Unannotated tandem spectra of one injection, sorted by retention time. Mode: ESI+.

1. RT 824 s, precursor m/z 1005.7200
164.0788; 3 | 173.1140; 5 | 283.2628; 4 | 287.1999; 3 | 300.1931; 3 | 346.2303; 3
523.0325; 6 | 629.8309; 3 | 704.5516; 4 | 757.8242; 3 | 759.8266; 3 | 800.4289; 4
819.0895; 4 | 903.8098; 4 | 1005.7095; 100

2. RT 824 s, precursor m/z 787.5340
271.2009; 1 | 341.0235; 1 | 469.3502; 1 | 545.4269; 1 | 554.4708; 1 | 588.4053; 1
595.3605; 1 | 616.4540; 1 | 672.6077; 2 | 728.5373; 1 | 766.7609; 1 | 787.5433; 100

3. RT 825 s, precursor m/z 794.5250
119.0926; 8 | 151.1120; 6 | 166.1245; 5 | 175.1311; 6 | 212.1063; 8 | 233.1781; 5
236.1580; 10 | 367.1591; 5 | 371.1505; 5 | 473.4641; 10 | 485.4640; 5 | 566.4070; 5
571.5709; 7 | 598.4647; 5 | 605.7355; 7 | 607.5652; 5 | 717.5805; 10 | 733.5237; 5
757.8798; 5 | 768.4531; 6 | 771.5533; 7 | 794.5301; 100

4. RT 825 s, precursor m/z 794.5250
59.0463; 59 | 175.1299; 49 | 175.1407; 49 | 182.1267; 65 | 197.9207; 81 | 233.1699; 65
241.1146; 51 | 311.3270; 54 | 319.0118; 51 | 320.2299; 51 | 331.2570; 70 | 427.2675; 62
431.2677; 73 | 495.4109; 49 | 512.5424; 65 | 521.4138; 51 | 550.1787; 49 | 577.5356; 49
608.0840; 100 | 637.3547; 86 | 649.4312; 54 | 776.5141; 81

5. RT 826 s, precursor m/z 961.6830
320.7391; 3 | 464.3694; 3 | 561.4898; 3 | 589.2898; 4 | 621.9669; 3 | 652.0070; 3
686.4922; 3 | 822.5605; 3 | 881.7446; 6 | 898.6960; 3 | 961.6789; 100

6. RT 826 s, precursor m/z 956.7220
221.1348; 41 | 227.1843; 24 | 227.2012; 30 | 227.2116; 50 | 237.1529; 45 | 253.9384; 25
255.2308; 79 | 255.2431; 19 | 392.3838; 24 | 484.7040; 25 | 589.4480; 26 | 606.2311; 23
635.9954; 26 | 825.5262; 28 | 827.4398; 23 | 852.8070; 34 | 857.1923; 25 | 929.5746; 30
948.6627; 30 | 956.7094; 100

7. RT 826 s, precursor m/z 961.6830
293.1626; 36 | 371.1091; 38 | 499.9296; 38 | 503.1138; 72 | 602.3815; 53 | 698.4102; 55
725.1082; 41 | 789.5718; 100 | 892.8197; 36 | 943.7487; 87 | 945.7739; 55

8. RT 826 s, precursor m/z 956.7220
173.1157; 7 | 193.1129; 8 | 228.2103; 4 | 255.2331; 17 | 256.2267; 5 | 577.4602; 4
631.6539; 5 | 679.5533; 5 | 689.0842; 5 | 877.7025; 5 | 912.6539; 6 | 939.9571; 7
941.1730; 4 | 944.1422; 4 | 948.1887; 5 | 956.7327; 100

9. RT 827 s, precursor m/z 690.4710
157.1202; 22 | 158.1320; 12 | 195.1353; 29 | 205.0827; 10 | 217.2143; 29 | 255.2197; 11
342.3421; 9 | 473.3182; 9 | 690.4642; 100

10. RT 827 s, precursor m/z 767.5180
146.1146; 7 | 197.1280; 4 | 203.1235; 5 | 357.3174; 6 | 479.2621; 6 | 589.5333; 9
612.4871; 4 | 694.4865; 5 | 697.4893; 6 | 704.5260; 5 | 726.9845; 4 | 756.5229; 6
767.5284; 100

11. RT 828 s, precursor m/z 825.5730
115.0782; 3 | 117.0874; 2 | 233.1634; 3 | 233.1774; 2 | 244.1561; 2 | 386.2678; 3
401.6911; 2 | 426.2826; 2 | 552.5106; 3 | 555.3972; 3 | 561.9540; 2 | 577.8322; 4
599.5054; 2 | 634.0080; 3 | 742.9780; 2 | 762.7410; 2 | 784.9767; 2 | 810.1162; 2
810.7995; 3 | 825.5692; 100

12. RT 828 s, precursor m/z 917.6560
175.1425; 3 | 233.1781; 5 | 239.2427; 3 | 283.2431; 3 | 361.9130; 3 | 369.2018; 4
443.9706; 3 | 490.3869; 3 | 575.2385; 4 | 601.3874; 4 | 601.5224; 5 | 700.4679; 7
822.0378; 4 | 917.6476; 100

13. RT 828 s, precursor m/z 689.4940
173.1158; 62 | 265.1650; 62 | 279.2287; 90 | 321.1679; 66 | 329.1553; 66 | 335.2260; 66
375.3404; 100 | 405.2142; 62 | 495.3956; 62 | 605.4725; 62 | 605.4929; 76 | 662.5353; 62
672.6747; 62 | 679.4220; 66

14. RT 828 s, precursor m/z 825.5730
248.1404; 5 | 350.2664; 2 | 441.2875; 2 | 447.2876; 2 | 497.1984; 4 | 581.5286; 2
615.3732; 3 | 772.6359; 5 | 803.2455; 2 | 825.5787; 100

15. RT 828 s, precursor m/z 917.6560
117.0969; 11 | 207.1450; 3 | 233.1693; 3 | 711.4704; 3 | 789.5464; 2 | 874.6053; 3
907.2953; 2 | 917.6509; 100

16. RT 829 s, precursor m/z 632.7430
255.2377; 38 | 265.1029; 35 | 294.2332; 35 | 333.2219; 38 | 418.2201; 79 | 438.2842; 48
447.2891; 37 | 465.3181; 38 | 480.5443; 63 | 503.3085; 56 | 545.1172; 48 | 563.3700; 48
599.4537; 100

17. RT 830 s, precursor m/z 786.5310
185.9928; 1 | 215.1484; 1 | 250.1839; 1 | 302.9823; 1 | 484.2205; 1 | 544.5219; 1
588.4431; 1 | 592.2709; 1 | 657.4697; 1 | 747.5430; 1 | 752.9774; 2 | 782.3511; 2
786.5421; 100

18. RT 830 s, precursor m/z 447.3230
57.0659; 4 | 73.0432; 3 | 135.1130; 3 | 147.0648; 4 | 147.0725; 7 | 148.8403; 4
149.0227; 100 | 150.0247; 10 | 201.1417; 9 | 207.0335; 3 | 223.0570; 4 | 224.0666; 3
235.0670; 4 | 273.2653; 4 | 322.2306; 3 | 343.0246; 6 | 358.2029; 3 | 400.3127; 11
404.9137; 4 | 407.3173; 5 | 429.3826; 4 | 447.3208; 10

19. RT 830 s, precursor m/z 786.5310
124.0875; 2 | 175.1362; 2 | 396.2855; 2 | 416.0409; 2 | 475.0982; 2 | 582.5932; 2
625.0835; 2 | 626.4028; 4 | 640.0110; 2 | 640.9393; 2 | 663.4533; 3 | 670.6031; 2
786.5311; 100

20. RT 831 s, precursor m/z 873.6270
233.1812; 3 | 239.1363; 3 | 325.2716; 3 | 560.4122; 14 | 644.4133; 3 | 797.6666; 4
845.6159; 3 | 873.6240; 100

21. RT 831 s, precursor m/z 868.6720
133.1015; 6 | 199.1774; 7 | 227.1992; 45 | 228.2041; 5 | 255.2369; 19 | 271.2226; 6
291.2218; 6 | 360.2827; 5 | 408.1335; 7 | 415.2810; 7 | 614.0815; 11 | 703.1349; 5
787.6014; 6 | 788.6335; 25 | 788.7168; 5 | 822.5364; 5 | 823.0770; 6 | 866.9559; 5
868.6772; 100

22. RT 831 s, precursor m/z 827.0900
117.0930; 71 | 157.1123; 77 | 186.1325; 100 | 226.1708; 36 | 272.6980; 36 | 296.2036; 45
354.7506; 32 | 386.3508; 32 | 444.3768; 43 | 499.4184; 54 | 529.3478; 36 | 679.4648; 41
808.4905; 34 | 812.9784; 32 | 827.0824; 32

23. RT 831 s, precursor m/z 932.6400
290.1351; 4 | 417.2769; 6 | 564.3798; 6 | 567.3690; 5 | 568.9245; 4 | 628.5700; 5
644.5656; 6 | 846.9437; 5 | 893.6104; 5 | 915.8442; 5 | 926.1605; 4 | 932.6379; 100

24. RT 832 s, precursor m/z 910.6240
289.9603; 6 | 422.2370; 9 | 470.1559; 8 | 547.3452; 10 | 555.4125; 6 | 707.4481; 7
758.3507; 8 | 869.8864; 6 | 870.9841; 7 | 875.5988; 7 | 910.6184; 100

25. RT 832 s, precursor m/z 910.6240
234.1802; 9 | 323.1298; 10 | 393.2191; 8 | 463.3059; 10 | 473.9320; 9 | 543.3895; 13
554.5049; 9 | 562.3581; 8 | 611.2270; 9 | 637.3558; 10 | 667.4081; 13 | 692.4979; 9
707.4406; 10 | 728.4489; 8 | 756.1573; 10 | 766.5911; 8 | 783.5498; 9 | 852.8814; 9
865.4590; 9 | 866.5593; 9 | 910.6326; 100

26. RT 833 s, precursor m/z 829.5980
327.2367; 4 | 399.2414; 4 | 475.7964; 3 | 478.4121; 3 | 484.2910; 4 | 514.7902; 5
517.4412; 3 | 535.3998; 6 | 549.4433; 4 | 621.1630; 6 | 670.4575; 8 | 756.5879; 3
769.1459; 4 | 787.5795; 5 | 788.9533; 4 | 814.8734; 3 | 829.6039; 100

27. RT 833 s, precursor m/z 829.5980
115.9640; 2 | 255.2370; 2 | 283.2637; 3 | 406.3325; 2 | 448.3512; 2 | 491.4269; 2
523.3857; 2 | 569.2689; 2 | 663.3184; 2 | 787.0336; 4 | 787.5275; 2 | 788.9822; 2
801.5978; 4 | 829.6010; 100

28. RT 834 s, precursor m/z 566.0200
97.0987; 53 | 123.0792; 67 | 125.1031; 67 | 139.1495; 41 | 162.0528; 57 | 192.1117; 41
213.0946; 43 | 327.3352; 47 | 335.2026; 100 | 368.8011; 39 | 408.4159; 41 | 443.8039; 39
493.2632; 71 | 511.2463; 39 | 511.2649; 39 | 520.2916; 37

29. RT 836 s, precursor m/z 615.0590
133.0926; 58 | 147.0950; 38 | 251.1336; 92 | 354.3487; 51 | 356.0817; 47 | 415.2683; 100
578.4898; 34 | 579.4575; 38

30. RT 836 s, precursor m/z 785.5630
124.0891; 6 | 139.9186; 5 | 186.1174; 4 | 227.2003; 7 | 511.4026; 11 | 663.4590; 5
693.4071; 6 | 704.9702; 5 | 705.5640; 4 | 718.7993; 4 | 740.5840; 9 | 785.5678; 100

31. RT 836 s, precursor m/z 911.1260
465.3091; 7 | 480.4210; 10 | 613.3450; 4 | 682.5309; 3 | 705.5212; 4 | 781.5563; 3
828.9551; 28 | 837.9405; 4 | 870.9205; 3 | 904.0972; 4 | 911.1282; 100

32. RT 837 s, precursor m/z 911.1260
227.1965; 4 | 397.2745; 5 | 585.4289; 5 | 631.2933; 4 | 724.4723; 7 | 735.7048; 4
781.5042; 5 | 911.1209; 100

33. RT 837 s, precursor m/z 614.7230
85.0990; 56 | 89.0620; 34 | 89.0681; 41 | 111.1168; 74 | 133.0832; 100 | 134.0878; 79
135.1164; 31 | 165.0925; 31 | 198.1307; 47 | 221.1393; 29 | 290.0498; 27 | 328.3013; 29
381.0420; 53 | 394.3070; 27 | 404.2487; 29 | 415.2598; 34 | 428.1910; 33 | 513.9751; 30
541.3998; 26 | 556.4504; 29 | 579.5103; 73 | 597.4727; 27

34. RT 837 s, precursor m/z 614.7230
89.0594; 36 | 133.0816; 11 | 133.0958; 24 | 151.0794; 12 | 183.1387; 10 | 196.1654; 9
263.1561; 14 | 275.8872; 10 | 371.2367; 10 | 515.4063; 11 | 570.3134; 14 | 597.3022; 13
597.3736; 9 | 614.7320; 100

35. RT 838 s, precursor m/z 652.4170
234.1884; 49 | 261.2017; 100 | 323.2633; 85 | 418.2441; 46 | 420.1150; 95 | 440.3996; 97
562.3664; 85 | 563.4035; 69 | 596.3444; 46 | 607.4661; 54 | 623.4613; 54 | 634.5595; 51
641.4212; 59 | 652.4140; 56

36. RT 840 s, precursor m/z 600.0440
108.9830; 47 | 133.0802; 44 | 133.0889; 47 | 157.1274; 53 | 207.1358; 53 | 349.2485; 100
415.2451; 60 | 447.2803; 47 | 481.4247; 44 | 512.3974; 67 | 555.3687; 51 | 583.3422; 47
585.8347; 53

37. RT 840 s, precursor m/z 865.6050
137.1293; 15 | 252.1889; 18 | 302.7000; 26 | 302.7100; 28 | 387.2522; 15 | 389.2713; 28
412.1707; 17 | 444.7585; 23 | 538.5073; 19 | 795.9599; 15 | 805.9342; 38 | 807.5598; 16
823.0156; 15 | 831.2656; 15 | 836.5494; 18 | 856.6532; 20 | 865.5951; 100

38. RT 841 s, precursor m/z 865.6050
240.7534; 39 | 302.2105; 31 | 407.3209; 32 | 410.7830; 29 | 420.8772; 45 | 447.2796; 29
471.9223; 29 | 507.3910; 58 | 550.3939; 31 | 596.4354; 29 | 668.1006; 44 | 681.5046; 31
782.2977; 35 | 792.6819; 35 | 825.9806; 35 | 850.1017; 100

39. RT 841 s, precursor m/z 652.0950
95.0865; 49 | 215.1367; 38 | 232.1680; 44 | 267.1642; 51 | 295.1089; 44 | 321.6891; 36
374.2558; 35 | 394.2673; 35 | 396.3102; 36 | 408.3015; 33 | 441.2540; 40 | 486.1334; 38
487.8212; 36 | 551.5305; 33 | 573.6049; 38 | 583.3670; 36 | 606.2667; 44 | 607.4041; 47
607.5597; 45 | 607.5986; 100 | 622.4021; 42 | 639.8257; 33

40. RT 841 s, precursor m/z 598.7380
95.0473; 13 | 131.0683; 16 | 133.0833; 12 | 133.0880; 27 | 147.1435; 13 | 174.0005; 15
183.1735; 16 | 217.9813; 25 | 244.1786; 22 | 255.1280; 18 | 283.1794; 13 | 296.2477; 19
309.1994; 25 | 324.2237; 13 | 328.2060; 14 | 366.2188; 18 | 389.2565; 16 | 395.2615; 48
400.7449; 14 | 571.3179; 24 | 589.4187; 100

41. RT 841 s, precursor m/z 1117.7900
383.2168; 73 | 790.3011; 49 | 1002.8321; 80 | 1045.5182; 100 | 1076.9573; 51

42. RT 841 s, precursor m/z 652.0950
149.0934; 47 | 256.8624; 37 | 355.0750; 37 | 369.1212; 37 | 379.2684; 41 | 389.2303; 41
401.2569; 47 | 413.2628; 51 | 437.3284; 45 | 438.2853; 41 | 440.2563; 45 | 448.3018; 41
467.8064; 53 | 506.3396; 98 | 509.2242; 61 | 528.9634; 43 | 535.4529; 100 | 561.5737; 51
577.5610; 43 | 589.4437; 41 | 590.5355; 43 | 611.4772; 39

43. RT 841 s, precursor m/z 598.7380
159.1295; 64 | 239.1450; 32 | 242.8772; 27 | 256.1572; 42 | 259.0980; 39 | 294.2439; 36
299.2939; 32 | 313.2006; 27 | 344.1140; 39 | 374.1105; 32 | 415.2585; 59 | 477.3097; 27
482.8179; 74 | 502.3646; 30 | 509.4541; 35 | 513.3923; 42 | 517.4918; 36 | 517.8474; 100
554.8654; 32 | 558.4309; 42 | 582.4918; 32 | 593.5365; 36

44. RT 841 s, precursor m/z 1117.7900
279.7126; 100 | 361.5828; 78

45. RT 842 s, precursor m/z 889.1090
321.2318; 5 | 355.0720; 6 | 424.1008; 5 | 623.1694; 5 | 647.4211; 5 | 751.5848; 5
763.0051; 5 | 790.6521; 14 | 804.4816; 5 | 889.1014; 100

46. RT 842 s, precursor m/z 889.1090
317.2055; 8 | 326.1574; 5 | 369.3661; 8 | 568.2152; 4 | 653.4242; 8 | 759.6178; 5
889.1064; 100

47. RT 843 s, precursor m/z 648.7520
95.0925; 57 | 239.1430; 87 | 271.1886; 46 | 272.1666; 41 | 379.2684; 43 | 504.3267; 50
505.3486; 57 | 514.4319; 52 | 517.4202; 100 | 559.5079; 46 | 586.9367; 91 | 602.4121; 52
635.9948; 59

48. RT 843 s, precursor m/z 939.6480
341.3225; 6 | 381.2863; 6 | 761.9814; 23 | 829.6049; 11 | 849.4814; 7 | 939.6410; 100

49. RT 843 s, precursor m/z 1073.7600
351.7474; 27 | 406.2751; 100 | 667.4431; 29

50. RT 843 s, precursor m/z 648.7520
145.1074; 39 | 176.1352; 32 | 197.1513; 34 | 341.2115; 46 | 368.4489; 45 | 393.2144; 41
430.3015; 41 | 432.2484; 36 | 447.2898; 37 | 471.3826; 50 | 487.3592; 100 | 491.3578; 34
553.3386; 32 | 562.5322; 34 | 589.5727; 36 | 589.6348; 50 | 608.5551; 37 | 617.5262; 46
630.5048; 34

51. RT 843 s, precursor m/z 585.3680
133.1007; 89 | 151.0986; 82 | 181.1962; 71 | 233.0886; 71 | 252.1855; 86 | 363.0004; 100
371.2299; 68 | 372.2334; 89 | 401.7704; 71 | 437.3229; 64 | 545.4452; 64

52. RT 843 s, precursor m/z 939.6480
117.0960; 10 | 263.2035; 5 | 517.3696; 6 | 828.0173; 7 | 854.5254; 6 | 876.7681; 8
897.5898; 6 | 899.0126; 6 | 903.6497; 23 | 937.7312; 5 | 939.6392; 100

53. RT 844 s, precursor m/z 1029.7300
731.5961; 61 | 778.5508; 97 | 843.5632; 77 | 843.9919; 65 | 901.5992; 58 | 909.7109; 65
988.8917; 100

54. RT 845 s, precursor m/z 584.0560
89.0609; 43 | 165.1286; 67 | 233.1789; 74 | 273.1921; 100 | 282.9590; 43 | 351.7260; 60
371.2029; 67 | 371.2294; 52 | 443.8103; 43 | 477.4319; 43 | 503.3235; 48 | 517.4261; 50
530.4695; 88 | 563.4016; 69 | 566.4989; 50

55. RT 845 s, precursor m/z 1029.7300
552.7071; 10 | 578.0512; 9 | 671.6898; 9 | 723.1710; 10 | 733.1833; 11 | 759.8547; 9
844.5928; 14 | 867.6161; 9 | 1026.6588; 10 | 1029.7377; 100

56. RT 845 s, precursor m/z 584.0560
89.0682; 81 | 108.0851; 31 | 133.0845; 99 | 177.1101; 42 | 283.2618; 27 | 289.1368; 27
305.3010; 34 | 329.1197; 39 | 341.3591; 36 | 371.2168; 31 | 371.2307; 30 | 431.7849; 37
527.2601; 100 | 543.2866; 30

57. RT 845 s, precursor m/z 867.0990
171.1492; 5 | 227.2000; 2 | 329.2396; 3 | 389.2686; 2 | 443.9646; 3 | 557.9461; 3
613.3423; 2 | 617.5165; 3 | 633.7562; 4 | 754.3275; 2 | 767.9738; 2 | 818.6002; 2
844.2463; 3 | 867.0917; 100

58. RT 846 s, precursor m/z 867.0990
175.1310; 3 | 223.2416; 3 | 232.1596; 3 | 282.9020; 3 | 365.1930; 3 | 369.1210; 6
399.4084; 6 | 478.3356; 3 | 605.2100; 3 | 699.3854; 4 | 822.5321; 4 | 859.8612; 3
867.0882; 100

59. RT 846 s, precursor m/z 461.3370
149.0247; 100 | 150.0332; 7 | 151.0446; 18 | 243.1738; 6 | 255.9708; 6 | 265.1095; 6
364.1789; 9 | 421.2332; 9

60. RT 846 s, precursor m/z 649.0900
115.0754; 6 | 125.1307; 5 | 175.1316; 5 | 176.1443; 5 | 185.1146; 6 | 193.1118; 8
252.1605; 5 | 289.1927; 6 | 294.2162; 5 | 320.1937; 12 | 368.3225; 5 | 373.2905; 6
517.2639; 13 | 563.4264; 5 | 576.5290; 5 | 586.5366; 6 | 621.3723; 7 | 649.0996; 100

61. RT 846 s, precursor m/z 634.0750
317.2126; 11 | 335.2647; 9 | 424.4482; 12 | 435.3203; 15 | 486.9467; 9 | 553.5915; 9
575.5475; 11 | 607.3791; 9 | 634.0777; 100

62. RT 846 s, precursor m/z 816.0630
96.9308; 7 | 117.0906; 7 | 193.1321; 10 | 221.0882; 15 | 359.2651; 8 | 481.5865; 7
512.3040; 8 | 543.5026; 9 | 575.3931; 12 | 664.4343; 7 | 685.7958; 7 | 723.4996; 11
739.2859; 7 | 760.8945; 7 | 770.5370; 18 | 816.0563; 100

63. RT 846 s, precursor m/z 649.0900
115.0719; 56 | 165.1280; 100 | 173.1179; 54 | 174.1163; 42 | 175.1482; 36 | 176.1378; 86
181.7847; 40 | 195.1228; 56 | 223.1444; 42 | 271.2418; 40 | 375.2636; 48 | 464.2703; 36
474.2959; 58 | 504.3192; 36 | 519.9331; 42 | 533.4294; 58 | 568.3917; 62 | 596.4918; 36
598.8962; 36 | 607.7207; 36

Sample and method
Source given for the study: cover crops
Preparation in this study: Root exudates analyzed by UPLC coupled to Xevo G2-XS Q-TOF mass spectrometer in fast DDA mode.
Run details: material: root exudate
Dataset: CoverCrop RootExudates LCMS/MS DDA
